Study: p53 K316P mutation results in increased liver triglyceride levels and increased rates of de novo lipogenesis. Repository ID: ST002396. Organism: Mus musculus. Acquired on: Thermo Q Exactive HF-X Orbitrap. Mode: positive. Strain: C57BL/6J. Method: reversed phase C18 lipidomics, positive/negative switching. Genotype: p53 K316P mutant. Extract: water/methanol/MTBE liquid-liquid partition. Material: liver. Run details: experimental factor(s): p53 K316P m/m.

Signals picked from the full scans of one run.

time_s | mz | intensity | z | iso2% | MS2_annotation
92 | 415.2113 | 2.8e7 | 1 | 5 |
99 | 336.2507 | 3.0e7 | 1 | - | C18H35NNaO3+
117 | 320.2559 | 5.0e7 | 1 | 2 |
117 | 280.2635 | 4.8e7 | 1 | - | C18H34NO+
121 | 279.2319 | 6.4e7 | 1 | - | C18H31O2+
122 | 318.2403 | 1.7e8 | 1 | 2 |
122 | 296.2584 | 1.2e8 | 1 | 2 | C18H34NO2+
139 | 568.3399 | 5.4e7 | 1 | 6 | LPC 22:6, C30H50NO7P [M+H]+
149 | 544.3400 | 1.2e8 | 1 | 6 | LPC 20:4, C28H50NO7P [M+H]+
154 | 520.3401 | 1.7e8 | 1 | 5 | LPC 18:2, C26H50NO7P [M+H]+
205 | 496.3397 | 9.8e8 | 1 | 5 |
205 | 518.3219 | 4.4e7 | 1 | 5 |
205 | 991.6720 | 3.5e7 | 1 | 19 | C48H101N2O14P2+
209 | 637.3052 | 5.3e8 | 1 | 8 |
209 | 581.2426 | 6.5e7 | 1 | 7 |
209 | 659.2871 | 5.0e7 | 1 | 8 |
209 | 654.3317 | 4.1e7 | 1 | 9 |
212 | 522.3555 | 9.8e7 | 1 | - | LPC 18:1, C26H52NO7P [M+H]+
212 | 529.3993 | 6.4e7 | 1 | 6 |
273 | 256.2634 | 1.1e8 | 1 | 1 |
285 | 524.3710 | 6.7e8 | 1 | 6 |
285 | 563.5508 | 1.1e8 | 1 | 9 |
285 | 1047.7347 | 6.9e7 | 1 | 22 | C52H109N2O14P2+
285 | 265.2525 | 3.1e7 | 1 | 2 | C18H33O+
286 | 282.2790 | 5.3e8 | 1 | 2 |
361 | 284.2947 | 1.7e8 | 1 | 2 |
450 | 874.7850 | 2.8e7 | 1 | - |
490 | 828.5536 | 6.6e7 | 1 | 15 |
500 | 878.5689 | 2.8e7 | 1 | 19 |
505 | 804.5537 | 4.0e8 | 1 | 14 | PC 38:7, C46H78NO8P [M+H]+
505 | 826.5355 | 4.7e7 | 1 | - |
514 | 778.5376 | 1.8e8 | 1 | - | PC 36:6, C44H76NO8P [M+H]+
514 | 754.5376 | 9.3e7 | 1 | - |
514 | 876.5506 | 5.2e7 | 1 | 18 |
516 | 780.5531 | 1.2e9 | 1 | 13 | PC 36:5, C44H78NO8P [M+H]+
516 | 854.5688 | 6.2e8 | 1 | 17 | C50H81NO8P+
516 | 802.5353 | 8.6e7 | 1 | - |
516 | 1560.0997 | 3.9e7 | 1 | 46 |
516 | 1634.1166 | 3.1e7 | 1 | 52 |
517 | 1584.1000 | 6.5e7 | 1 | 50 |
518 | 804.5535 | 1.5e9 | 1 | - | C46H78NO8P [M+H]+
518 | 1608.1002 | 6.0e7 | 1 | 50 |
518 | 842.5094 | 2.8e7 | 1 | 20 | C46H78KNO8P+
520 | 826.5354 | 1.3e8 | 1 | 15 | C46H78NO8P [M+Na]+
524 | 531.4077 | 1.0e8 | 1 | 6 |
524 | 553.3895 | 6.6e7 | 1 | 6 |
528 | 852.5504 | 1.7e8 | 1 | - |
528 | 868.5246 | 3.5e7 | 1 | 21 |
529 | 830.5687 | 3.1e9 | 1 | 16 |
529 | 1660.1310 | 1.5e8 | 1 | 58 |
531 | 754.5371 | 2.2e8 | 1 | 14 |
531 | 768.5526 | 3.6e7 | 1 | 12 |
532 | 762.5060 | 2.1e8 | 1 | 13 | PE 38:7, C43H72NO8P [M+H]+
532 | 621.4871 | 9.9e7 | 1 | - |
532 | 1610.1161 | 7.7e7 | 1 | - |
535 | 780.5532 | 2.5e9 | 1 | 14 | PC 36:5, C44H78NO8P [M+H]+
535 | 1560.1005 | 1.4e8 | 1 | - |
535 | 701.5583 | 5.8e7 | 1 | 10 | C39H77N2O6P [M+H]+
536 | 804.5531 | 4.5e8 | 1 | - | PC 38:7, C46H78NO8P [M+H]+
536 | 802.5352 | 1.7e8 | 1 | - | C44H78NO8P [M+Na]+
536 | 1584.0997 | 4.0e7 | 1 | - |
536 | 826.5357 | 3.7e7 | 1 | - | C46H78NO8P [M+Na]+
536 | 818.5093 | 3.1e7 | 1 | 21 | C44H78KNO8P+
539 | 856.5843 | 1.6e8 | 1 | 19 | C50H83NO8P+
539 | 752.5200 | 3.5e7 | 1 | - | C40H76NO8P [M+Na]+
540 | 730.5374 | 5.2e8 | 1 | 12 | C40H77NO8P+
540 | 828.5510 | 8.6e7 | 1 | - |
540 | 808.5115 | 3.9e7 | 1 | 34 | C44H75NO10P+
542 | 788.5221 | 1.5e8 | 1 | 17 |
542 | 792.5534 | 1.4e8 | 1 | 14 | C45H79NO8P+
542 | 647.5029 | 6.2e7 | 1 | 16 |
543 | 806.5691 | 4.4e9 | 1 | 15 | PC 38:6, C46H80NO8P [M+H]+
544 | 1562.1162 | 4.3e8 | 1 | - |
544 | 1612.1323 | 3.8e8 | 1 | 57 |
544 | 599.5032 | 1.9e8 | 1 | 11 |
546 | 1512.1004 | 1.7e8 | 1 | 45 |
546 | 818.5687 | 6.8e7 | 1 | 20 | C47H81NO8P+
547 | 756.5534 | 2.6e9 | 1 | 12 | PC 34:3, C42H78NO8P [M+H]+
547 | 625.5187 | 1.5e8 | 1 | 12 |
547 | 1586.1164 | 1.1e8 | 1 | - |
548 | 780.5533 | 1.5e9 | 1 | - | PC 36:5, C44H78NO8P [M+H]+
548 | 738.5064 | 1.7e8 | 1 | 13 | C41H73NO8P+
548 | 1536.1006 | 1.6e8 | 1 | - |
548 | 597.4876 | 9.9e7 | 1 | - |
548 | 1560.1005 | 4.8e7 | 1 | - |
550 | 778.5359 | 4.8e7 | 1 | - |
550 | 762.5064 | 4.7e7 | 1 | - |
550 | 802.5348 | 3.2e7 | 1 | - | C44H78NO8P [M+Na]+
552 | 1538.1141 | 1.6e8 | 1 | 49 |
554 | 1588.1292 | 1.1e8 | 1 | 53 |
554 | 804.5514 | 1.0e8 | 1 | - |
555 | 782.5691 | 5.6e9 | 1 | 13 |
555 | 1564.1314 | 6.6e8 | 1 | 49 |
555 | 1614.1476 | 8.3e7 | 1 | 46 |
556 | 601.5189 | 4.3e7 | 1 | - |
558 | 764.5221 | 2.4e8 | 1 | 13 |
558 | 623.5032 | 1.2e8 | 1 | - | C41H67O4+
558 | 784.5138 | 3.8e7 | 1 | 39 |
558 | 1546.0856 | 3.5e7 | 1 | 46 |
558 | 1551.1229 | 3.1e7 | - | - |
559 | 768.5538 | 2.6e8 | 1 | 14 |
559 | 689.5589 | 8.6e7 | 1 | 11 |
559 | 714.5066 | 7.2e7 | 1 | 10 | PE 34:3, C39H72NO8P [M+H]+
559 | 573.4878 | 5.5e7 | 1 | - |
560 | 794.5691 | 2.7e8 | 1 | 14 | C45H80NO8P [M+H]+
562 | 575.5032 | 1.1e8 | 1 | 8 | C37H67O4+
562 | 738.5065 | 9.3e7 | 1 | - |
562 | 597.4877 | 5.7e7 | 1 | - | C39H65O4+
564 | 1588.1321 | 9.1e7 | 1 | - |
566 | 1562.1161 | 2.4e8 | 1 | - |
567 | 744.5536 | 6.6e7 | 1 | 15 | C41H79NO8P+
567 | 740.5212 | 3.5e7 | 1 | - | PE 36:4, C41H74NO8P [M+H]+
567 | 1550.1157 | 3.4e7 | - | - |
568 | 806.5691 | 1.2e10 | 1 | 16 | PC 38:6, C46H80NO8P [M+H]+
568 | 1612.1321 | 2.3e9 | 1 | 56 |
571 | 1638.1479 | 8.4e8 | 1 | 56 |
572 | 832.5848 | 3.0e9 | 1 | 16 | PC 40:7, C48H82NO8P [M+H]+
572 | 1664.1637 | 1.4e8 | 1 | 57 |
572 | 1576.1312 | 5.0e7 | 1 | 57 |
572 | 1634.1136 | 2.9e7 | 1 | 77 |
574 | 828.5512 | 2.5e8 | 1 | 17 |
574 | 770.5692 | 1.7e8 | 1 | 11 | C43H80NO8P [M+H]+
574 | 854.5662 | 1.0e8 | 1 | 14 | C48H82NO8P [M+Na]+
574 | 844.5251 | 4.5e7 | 1 | 22 | C46H80KNO8P+
574 | 792.5904 | 3.5e7 | 1 | - |
575 | 858.6004 | 4.3e8 | 1 | 17 |
575 | 570.5473 | 8.0e7 | 1 | 9 |
576 | 792.5530 | 1.4e8 | 1 | 29 |
576 | 796.5846 | 5.5e7 | 1 | - | C45H83NO8P+
576 | 818.5688 | 3.5e7 | 1 | - |
577 | 1570.0851 | 8.0e7 | 1 | - |
577 | 651.5333 | 6.9e7 | 1 | - |
577 | 786.5044 | 4.7e7 | 1 | - |
577 | 1596.1007 | 3.0e7 | 1 | - |
579 | 764.5220 | 2.3e9 | 1 | 13 | PE 38:6, C43H74NO8P [M+H]+
579 | 623.5031 | 1.2e9 | 1 | 10 |
579 | 1528.0378 | 8.4e8 | 1 | 48 |
579 | 706.5379 | 9.6e7 | 1 | - | C38H77NO8P+
580 | 1554.0531 | 1.5e8 | 1 | 50 |
581 | 1546.0849 | 3.4e8 | 1 | 51 |
583 | 782.5690 | 9.8e9 | 1 | - |
583 | 1564.1318 | 2.0e9 | 1 | 52 |
583 | 790.5373 | 3.4e8 | 1 | - | PE 40:7, C45H76NO8P [M+H]+
583 | 649.5186 | 1.2e8 | 1 | - |
584 | 1572.1002 | 1.6e8 | 1 | 43 |
584 | 1514.1158 | 1.2e8 | 1 | - |
585 | 1590.1472 | 7.0e8 | 1 | 52 |
586 | 808.5845 | 2.8e9 | 1 | 15 |
586 | 703.5742 | 3.7e8 | 1 | 10 |
586 | 732.5533 | 2.4e8 | 1 | 11 |
586 | 1616.1629 | 1.4e8 | 1 | 48 |
586 | 1485.1373 | 8.7e7 | 1 | 49 |
588 | 836.5431 | 1.2e8 | 1 | 16 | PS 40:6, C46H78NO10P [M+H]+
588 | 651.5339 | 6.9e7 | 1 | - |
588 | 738.6462 | 6.3e7 | 1 | - |
588 | 833.5881 | 4.3e7 | - | - |
589 | 1540.1324 | 6.2e8 | 1 | - |
589 | 834.6005 | 2.4e8 | 1 | 16 | C48H85NO8P+
589 | 1490.1166 | 4.2e7 | 1 | 43 |
589 | 1522.0817 | 3.4e7 | 1 | - |
589 | 1461.1386 | 2.9e7 | 1 | - |
590 | 820.5837 | 4.8e7 | 1 | - | C47H82NO8P [M+H]+
592 | 627.5345 | 5.3e8 | 1 | 12 |
592 | 1645.1268 | 8.8e7 | 1 | 62 |
592 | 887.5638 | 8.0e7 | 1 | 17 |
592 | 904.5903 | 6.6e7 | 1 | 19 |
592 | 1774.1214 | 2.9e7 | 1 | 75 |
593 | 758.5692 | 1.1e10 | 1 | 12 | C42H81NO8P+
593 | 1516.1324 | 3.0e9 | 1 | 46 |
594 | 1542.1462 | 8.5e8 | 1 | 47 |
595 | 1498.0855 | 1.6e8 | 1 | 50 |
595 | 1627.0808 | 5.7e7 | 1 | 43 |
597 | 740.5222 | 8.7e8 | 1 | - |
597 | 599.5033 | 5.0e8 | 1 | 9 |
597 | 1480.0383 | 1.9e8 | 1 | 44 |
597 | 1524.1007 | 1.8e8 | 1 | 48 |
597 | 1653.0968 | 3.6e7 | 1 | 47 |
598 | 766.5377 | 1.3e9 | 1 | 12 | PE 38:5, C43H76NO8P [M+H]+
598 | 625.5189 | 6.6e8 | 1 | - | C41H70O5 [M+H-H2O]+
598 | 1506.0539 | 3.9e8 | 1 | 51 |
598 | 1532.0694 | 2.8e8 | 1 | 52 |
598 | 577.5190 | 8.9e7 | 1 | 11 | C37H69O4+
598 | 792.5904 | 3.9e7 | 1 | - | PC O-38:6, C46H82NO7P [M+H]+
598 | 818.6058 | 3.9e7 | 1 | - | PC O-40:7, C48H84NO7P [M+H]+
599 | 1550.1184 | 5.8e7 | 1 | - |
600 | 808.5849 | 1.4e9 | 1 | - |
600 | 603.5347 | 1.0e8 | 1 | 9 |
600 | 1578.0659 | 4.1e7 | 1 | 48 |
602 | 1592.1642 | 1.9e8 | 1 | - |
602 | 1618.1791 | 5.4e7 | 1 | - |
603 | 784.5850 | 7.0e9 | 1 | 13 |
603 | 1568.1635 | 8.2e8 | 1 | 49 |
603 | 812.5436 | 2.4e8 | 1 | 17 | C44H79NO10P+
603 | 748.5277 | 6.6e7 | 1 | - |
604 | 1500.1006 | 1.0e8 | 1 | 45 |
604 | 766.5750 | 8.7e7 | 1 | - | C44H81NO7P+
604 | 705.5902 | 5.6e7 | 1 | 10 |
604 | 1537.1928 | 3.3e7 | 1 | 53 |
606 | 810.5999 | 1.1e9 | 1 | 14 | PC 38:4, C46H84NO8P [M+H]+
606 | 716.5222 | 6.6e8 | 1 | 11 | PE 34:2, C39H74NO8P [M+H]+
606 | 575.5034 | 5.6e8 | 1 | 8 | C37H67O4+
606 | 753.6132 | 1.8e8 | 1 | 10 |
606 | 1432.0385 | 1.2e8 | 1 | 46 |
606 | 1527.1199 | 7.2e7 | 1 | - |
606 | 720.5540 | 4.9e7 | 1 | 10 | PC 31:0, C39H78NO8P [M+H]+
606 | 1528.0530 | 4.5e7 | 1 | 46 |
607 | 796.5845 | 9.3e8 | 1 | 14 | C45H83NO8P+
607 | 742.5379 | 5.9e8 | 1 | 11 |
607 | 601.5190 | 4.0e8 | 1 | - | C39H69O4+
607 | 1458.0540 | 1.6e8 | 1 | 43 |
607 | 1484.0675 | 9.4e7 | 1 | 34 |
607 | 1580.1678 | 9.0e7 | 1 | 58 |
607 | 822.6003 | 7.1e7 | 1 | 15 | C47H85NO8P+
607 | 513.5372 | 4.2e7 | 1 | - |
607 | 1554.0709 | 3.8e7 | 1 | 42 |
607 | 1483.0575 | 3.6e7 | - | - |
607 | 1530.1547 | 3.0e7 | 1 | 57 |
608 | 746.5693 | 2.5e8 | 1 | 12 |
608 | 1556.1670 | 4.2e7 | 1 | 43 |
609 | 806.5689 | 8.0e7 | 1 | - |
611 | 629.5503 | 3.7e8 | 1 | 10 |
611 | 717.5898 | 3.9e7 | - | - | C40H81N2O6P [M+H]+
611 | 889.5803 | 3.4e7 | 1 | 11 |
611 | 906.6063 | 3.1e7 | 1 | - |
612 | 794.6056 | 4.4e8 | 1 | - | PC O-38:5, C46H84NO7P [M+H]+
612 | 860.6164 | 3.6e8 | 1 | 16 |
612 | 768.5897 | 3.3e8 | 1 | 13 |
612 | 820.6211 | 2.9e7 | 1 | - |
613 | 1618.1797 | 1.6e8 | 1 | 52 |
613 | 1592.1642 | 7.2e7 | 1 | - |
613 | 1628.2023 | 5.7e7 | 1 | 70 |
613 | 1694.2128 | 5.7e7 | 1 | 56 |
613 | 1600.1334 | 4.2e7 | 1 | - |
614 | 1668.1961 | 1.4e9 | 1 | 60 |
616 | 834.6013 | 1.1e10 | 1 | 16 | C48H85NO8P+
616 | 772.5853 | 5.3e8 | 1 | 13 | C43H83NO8P+
616 | 1606.1813 | 1.7e8 | 1 | 54 |
616 | 1644.1965 | 1.2e8 | 1 | 57 |
616 | 856.5830 | 7.1e7 | 1 | 17 |
616 | 1576.1337 | 3.4e7 | 1 | - |
617 | 768.5536 | 1.0e8 | 1 | 16 |
618 | 1558.1208 | 4.4e7 | 1 | 70 |
618 | 711.5662 | 3.3e7 | 1 | - |
620 | 724.5278 | 2.7e8 | 1 | 13 | C41H75NO7P+
620 | 750.5440 | 1.3e8 | 1 | - | C43H77NO7P+
620 | 754.5382 | 1.1e8 | 1 | - |
620 | 613.5192 | 6.5e7 | 1 | 10 | C40H69O4+
620 | 583.5089 | 3.3e7 | 1 | 12 | C39H67O3+
621 | 744.5902 | 1.2e8 | 1 | 10 |
621 | 770.6055 | 6.5e7 | 1 | - |
621 | 242.2841 | 2.9e7 | 1 | - |
622 | 663.4538 | 6.2e8 | 1 | 11 | Tris(2,4-di-tert-butylphenyl)phosphate, C42H63O4P [M+H]+
622 | 764.5740 | 1.4e8 | 1 | 17 |
622 | 607.3913 | 1.1e8 | 1 | 10 |
622 | 551.3286 | 4.6e7 | 1 | - |
622 | 820.5842 | 4.1e7 | 1 | - | C47H83NO8P+
622 | 655.5663 | 3.6e7 | 1 | - |
622 | 495.2660 | 3.3e7 | 1 | - |
622 | 822.5999 | 3.1e7 | 1 | - |
623 | 828.6115 | 7.7e7 | 1 | - | C46H87NO9P+
623 | 818.5691 | 7.3e7 | 1 | - |
623 | 799.6041 | 5.5e7 | 1 | - |
623 | 854.6271 | 4.6e7 | 1 | - |
623 | 677.5500 | 3.1e7 | 1 | - |
625 | 1568.1665 | 3.0e7 | 1 | - |
626 | 734.5690 | 1.5e9 | 1 | 12 |
626 | 792.5536 | 1.3e9 | 1 | 15 | PE 40:6, C45H78NO8P [M+H]+
626 | 651.5345 | 5.0e8 | 1 | 12 |
626 | 1584.1005 | 1.8e8 | 1 | 56 |
626 | 838.6221 | 9.4e7 | 1 | - |
626 | 1526.1154 | 5.9e7 | 1 | 40 |
626 | 1468.1320 | 5.7e7 | 1 | 42 |
627 | 1544.1635 | 4.3e8 | 1 | - |
627 | 1602.1473 | 2.3e8 | 1 | 48 |
627 | 1494.1474 | 1.9e8 | 1 | 42 |
627 | 1552.1319 | 1.0e8 | 1 | 44 |
627 | 1646.2090 | 1.0e8 | 1 | 61 |
629 | 810.6005 | 1.1e10 | 1 | 14 | PC 38:4, C46H84NO8P [M+H]+
629 | 1570.1789 | 1.6e9 | 1 | - |
629 | 1620.1947 | 1.6e9 | 1 | 55 |
630 | 760.5847 | 4.8e9 | 1 | 12 | PC 34:1, C42H82NO8P [M+H]+
630 | 1520.1629 | 5.3e8 | 1 | 44 |
632 | 832.5825 | 4.7e7 | 1 | - | C46H84NO8P [M+Na]+
634 | 1596.1944 | 5.2e8 | 1 | 75 |
634 | 813.6130 | 4.6e8 | 1 | 5 |
634 | 1546.1756 | 3.7e8 | 1 | 47 |
634 | 731.6056 | 2.3e8 | 1 | 10 | SM 36:1;O2, C41H83N2O6P [M+H]+
634 | 617.5137 | 5.7e7 | 1 | - |
634 | 634.5402 | 4.1e7 | - | - |
634 | 337.2733 | 3.5e7 | - | - | C21H37O3+
634 | 599.5034 | 3.2e7 | 1 | - |
635 | 808.5831 | 6.8e7 | 1 | - |
635 | 848.6152 | 4.7e7 | 1 | - | C49H87NO8P+
635 | 1517.2010 | 3.2e7 | 1 | - |
636 | 786.6008 | 1.4e10 | 1 | 14 | C44H85NO8P+
636 | 1572.1956 | 3.2e9 | 1 | 52 |
639 | 1554.1489 | 4.8e8 | 1 | 50 |
640 | 1562.1163 | 7.9e7 | 1 | 51 |
640 | 794.5697 | 7.6e7 | 1 | 21 |
640 | 653.5508 | 3.7e7 | 1 | - |
641 | 768.5544 | 3.7e9 | 1 | 13 |
641 | 1536.1029 | 2.4e9 | 1 | 48 |
641 | 627.5351 | 2.1e9 | 1 | 11 |
641 | 1486.0870 | 7.0e7 | 1 | - |
641 | 341.3052 | 3.9e7 | 1 | - |
643 | 790.5361 | 5.0e7 | 1 | - |
643 | 718.5382 | 4.6e7 | 1 | 11 | PE 34:1, C39H76NO8P [M+H]+
643 | 577.5195 | 4.3e7 | 1 | - | C37H69O4+
643 | 796.6215 | 4.1e7 | 1 | - |
643 | 809.6531 | 3.6e7 | - | - |
643 | 820.6221 | 2.9e7 | 1 | - | PC O-40:6, C48H86NO7P [M+H]+
643 | 822.6368 | 2.9e7 | 1 | - |
644 | 836.6166 | 9.8e8 | 1 | - |
644 | 658.5411 | 6.3e7 | 1 | 17 | C41H68O5 [M+NH4]+
644 | 641.5147 | 4.8e7 | 1 | 20 | C41H69O5+
644 | 313.2737 | 3.4e7 | 1 | - |
644 | 1604.1631 | 3.4e7 | 1 | 69 |
645 | 1598.2103 | 2.7e8 | 1 | 55 |
645 | 1580.1645 | 1.5e8 | 1 | 52 |
645 | 1648.2263 | 8.4e7 | 1 | 72 |
645 | 1622.2111 | 7.7e7 | 1 | - |
645 | 537.5358 | 4.8e7 | 1 | 10 |
647 | 812.6165 | 7.2e9 | 1 | 15 | PC 38:3, C46H86NO8P [M+H]+
647 | 1624.2256 | 6.0e8 | 1 | 54 |
647 | 834.5997 | 7.9e7 | 1 | - |
647 | 776.5589 | 7.8e7 | 1 | - | C45H79NO7P+
647 | 806.5693 | 2.9e7 | 1 | - | C46H81NO8P+
648 | 1512.1011 | 1.8e8 | 1 | 51 |
648 | 1557.1674 | 1.4e8 | 1 | 18 |
648 | 794.6064 | 4.0e7 | 1 | - | PC O-38:5, C46H84NO7P [M+H]+
648 | 1530.1482 | 2.9e7 | 1 | 49 |
649 | 744.5539 | 1.2e9 | 1 | 12 |
649 | 603.5348 | 9.3e8 | 1 | 10 |
649 | 824.6163 | 5.3e8 | 1 | 14 | C47H87NO8P+
649 | 1488.1017 | 3.6e8 | 1 | 43 |
649 | 752.5587 | 9.2e7 | 1 | - |
649 | 748.5850 | 8.2e7 | 1 | 14 | PC 33:0, C41H82NO8P [M+H]+
649 | 1636.2276 | 4.7e7 | 1 | 59 |
649 | 1496.1059 | 3.7e7 | 1 | 48 |
651 | 774.6010 | 3.2e8 | 1 | 13 |
651 | 718.5742 | 5.4e7 | 1 | - | PC O-32:1, C40H80NO7P [M+H]+
651 | 766.5363 | 4.9e7 | 1 | - |
651 | 733.6220 | 4.0e7 | 1 | - | SM 36:0;O2, C41H85N2O6P [M+H]+
651 | 771.6382 | 4.0e7 | - | - |
653 | 822.6376 | 3.1e7 | 1 | - |
653 | 888.6477 | 2.9e7 | 1 | 26 | C52H91NO8P+
654 | 746.6052 | 6.1e8 | 1 | 11 |
654 | 720.5899 | 3.8e8 | 1 | 11 |
654 | 796.6210 | 2.0e8 | 1 | 10 |
654 | 745.6211 | 6.9e7 | - | - |
654 | 1482.9043 | 3.0e7 | 1 | 38 |
656 | 862.6319 | 7.5e8 | 1 | - | C50H88NO8P [M+H]+
656 | 794.5693 | 1.5e8 | 1 | - |
656 | 653.5502 | 7.5e7 | 1 | - |
656 | 884.6140 | 3.5e7 | 1 | - |
657 | 800.6165 | 1.1e9 | 1 | 15 | C45H87NO8P+
657 | 838.6320 | 8.3e8 | 1 | 16 |
657 | 1540.1296 | 5.0e7 | 1 | 38 |
657 | 822.5982 | 4.8e7 | 1 | - |
657 | 804.6264 | 3.1e7 | 1 | 13 |
658 | 770.5692 | 4.1e8 | 1 | 14 |
658 | 629.5504 | 2.7e8 | 1 | 11 |
658 | 639.4961 | 1.4e8 | 1 | - |
658 | 634.5406 | 1.2e8 | 1 | 10 |
658 | 617.5142 | 1.0e8 | 1 | 8 |
658 | 1456.8896 | 8.8e7 | 1 | 37 |
658 | 665.5119 | 5.9e7 | 1 | 12 |
658 | 660.5562 | 5.9e7 | 1 | 11 |
658 | 536.6133 | 5.4e7 | 1 | - |
658 | 643.5298 | 4.8e7 | 1 | 10 |
658 | 792.5521 | 3.8e7 | 1 | - |
658 | 1478.8716 | 3.7e7 | 1 | 38 |
658 | 361.2737 | 3.3e7 | 1 | - |
658 | 766.6110 | 3.2e7 | 1 | - |
660 | 782.5697 | 1.8e8 | 1 | - |
660 | 778.5752 | 5.5e7 | 1 | - | C45H80NO7P [M+H]+
660 | 1522.1204 | 3.2e7 | 1 | 45 |
661 | 752.5595 | 3.5e8 | 1 | 13 |
661 | 758.5698 | 8.7e7 | 1 | - | PC 34:2, C42H80NO8P [M+H]+
661 | 641.5506 | 6.8e7 | 1 | 11 |
661 | 549.4882 | 4.0e7 | 1 | - | C35H66O5 [M+H-H2O]+
661 | 589.4807 | 3.5e7 | 1 | - |
661 | 774.5416 | 3.4e7 | 1 | - |
662 | 772.6215 | 9.1e7 | 1 | 10 | PC O-36:2, C44H86NO7P [M+H]+
662 | 311.2582 | 3.4e7 | 1 | - | C19H35O3+
664 | 856.6432 | 3.9e7 | 1 | 18 |
665 | 615.4964 | 2.6e8 | 1 | - |
665 | 864.6480 | 1.5e8 | 1 | 16 | C50H90NO8P [M+H]+
665 | 826.6326 | 9.4e7 | 1 | 14 |
665 | 631.4699 | 3.5e7 | 1 | 12 |
666 | 575.5037 | 4.1e8 | 1 | 10 | C37H68O5 [M+H-H2O]+
666 | 641.5120 | 1.5e8 | 1 | 11 |
666 | 820.5856 | 6.9e7 | 1 | - |
668 | 838.6325 | 1.4e9 | 1 | 16 |
668 | 337.2738 | 3.3e8 | 1 | - | C21H37O3+
668 | 601.5196 | 2.6e8 | 1 | - | C39H69O4+
668 | 610.5410 | 2.4e8 | 1 | 9 |
668 | 636.5566 | 2.1e8 | 1 | 10 | DG 36:3, C39H70O5 [M+NH4]+
668 | 313.2737 | 1.9e8 | 1 | 2 | C19H37O3+
668 | 796.5852 | 1.5e8 | 1 | - | C45H83NO8P+
